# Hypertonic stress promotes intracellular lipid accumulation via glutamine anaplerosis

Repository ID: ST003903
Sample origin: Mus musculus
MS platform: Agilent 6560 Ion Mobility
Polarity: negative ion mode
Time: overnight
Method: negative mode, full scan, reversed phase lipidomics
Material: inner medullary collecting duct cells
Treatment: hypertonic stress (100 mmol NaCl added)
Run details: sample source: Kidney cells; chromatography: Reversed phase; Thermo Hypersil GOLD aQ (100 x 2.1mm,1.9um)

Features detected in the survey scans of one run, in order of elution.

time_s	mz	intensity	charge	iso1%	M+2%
613	577.5190	8.4e3	-	-	-
613	271.0063	8.3e3	-	-	-
614	411.0134	1.1e4	-	-	-
614	867.5181	1.0e4	1	61	-
614	651.0335	1.0e4	-	-	-
614	767.4874	1.0e4	1	54	-
615	427.0157	1.1e4	-	-	-
616	242.9914	1.2e4	-	-	-
616	780.5181	1.1e4	-	-	-
616	337.0274	8.6e3	-	-	-
617	162.9827	1.0e4	-	-	-
617	219.0044	9.0e3	-	-	-
618	235.0001	8.3e3	-	-	-
619	423.0113	1.4e4	-	-	-
619	844.5209	8.3e3	-	-	-
619	243.0048	7.7e3	-	-	-
620	915.5982	2.1e4	1	62	-
620	1191.7694	1.5e4	1	76	-
620	301.0047	1.4e4	-	-	-
620	395.0113	1.2e4	-	-	-
620	285.0012	1.1e4	-	-	-
620	589.0298	1.1e4	-	-	-
620	186.9996	9.2e3	-	-	-
620	820.5601	7.7e3	-	-	-
621	405.0146	1.6e4	-	-	-
621	538.4919	1.1e4	-	-	-
622	351.0074	1.7e4	-	-	-
622	843.5192	1.3e4	-	-	-
622	525.0245	1.2e4	-	-	-
622	321.0105	1.1e4	-	-	-
622	491.0195	1.0e4	-	-	-
622	251.0035	9.3e3	-	-	-
622	789.5462	8.0e3	-	-	-
623	242.9884	1.3e4	-	-	-
623	870.5861	9.3e3	-	-	-
623	260.9999	8.0e3	-	-	-
624	391.0066	1.5e4	-	-	-
624	307.0035	1.5e4	-	-	-
624	509.0223	1.2e4	-	-	-
624	220.9848	8.9e3	-	-	-
625	369.0040	1.4e4	-	-	-
625	467.0162	1.3e4	-	-	-
625	473.0148	1.2e4	-	-	-
625	367.0116	1.1e4	-	-	-
625	745.0401	9.1e3	-	-	-
625	835.0500	8.5e3	-	-	-
626	453.0149	1.2e4	-	-	-
626	393.0103	1.0e4	-	-	-
626	222.9991	9.0e3	-	-	-
626	521.4936	8.8e3	-	-	-
627	291.0061	1.9e4	-	-	-
627	305.0068	1.2e4	-	-	-
627	561.0273	1.1e4	-	-	-
627	425.0139	1.0e4	-	-	-
627	219.0035	9.2e3	-	-	-
627	212.9963	7.8e3	-	-	-
628	289.0072	1.3e4	-	-	-
628	798.5273	1.3e4	-	-	-
628	321.0088	1.2e4	-	-	-
628	349.0071	1.2e4	-	-	-
628	435.0135	1.2e4	-	-	-
628	254.9944	1.2e4	-	-	-
628	549.0233	1.0e4	-	-	-
629	236.9976	1.6e4	-	-	-
629	569.0261	1.2e4	-	-	-
629	441.0126	1.1e4	-	-	-
629	653.0352	1.0e4	-	-	-
629	263.0035	1.0e4	-	-	-
629	294.9990	9.9e3	-	-	-
629	267.0057	9.5e3	-	-	-
629	228.9910	9.4e3	-	-	-
629	809.0476	9.0e3	-	-	-
629	369.0341	8.8e3	-	-	-
630	782.5332	1.2e4	1	53	-
630	479.0207	1.1e4	-	-	-
630	489.0183	9.9e3	-	-	-
630	311.0044	8.6e3	-	-	-
630	762.5088	8.4e3	-	-	-
630	764.5231	8.4e3	-	-	-
631	363.3270	1.4e4	-	-	-
631	192.9908	1.3e4	-	-	-
631	313.0059	1.2e4	-	-	-
631	271.0015	8.1e3	-	-	-
631	198.9997	7.8e3	-	-	-
632	283.0046	1.1e4	-	-	-
632	304.9978	1.1e4	-	-	-
632	919.5543	8.1e3	-	-	-
632	822.5808	7.8e3	-	-	-
633	214.9947	8.9e3	-	-	-
633	869.5359	8.0e3	-	-	-
634	383.0120	1.4e4	-	-	-
635	359.0034	1.3e4	-	-	-
635	999.0636	7.9e3	-	-	-
636	373.0102	1.8e4	-	-	-
636	273.0098	1.3e4	-	-	-
636	263.0013	1.2e4	-	-	-
636	231.0039	1.0e4	-	-	-
636	767.0451	9.9e3	-	-	-
636	738.5084	8.6e3	-	-	-
637	353.0074	1.3e4	-	-	-
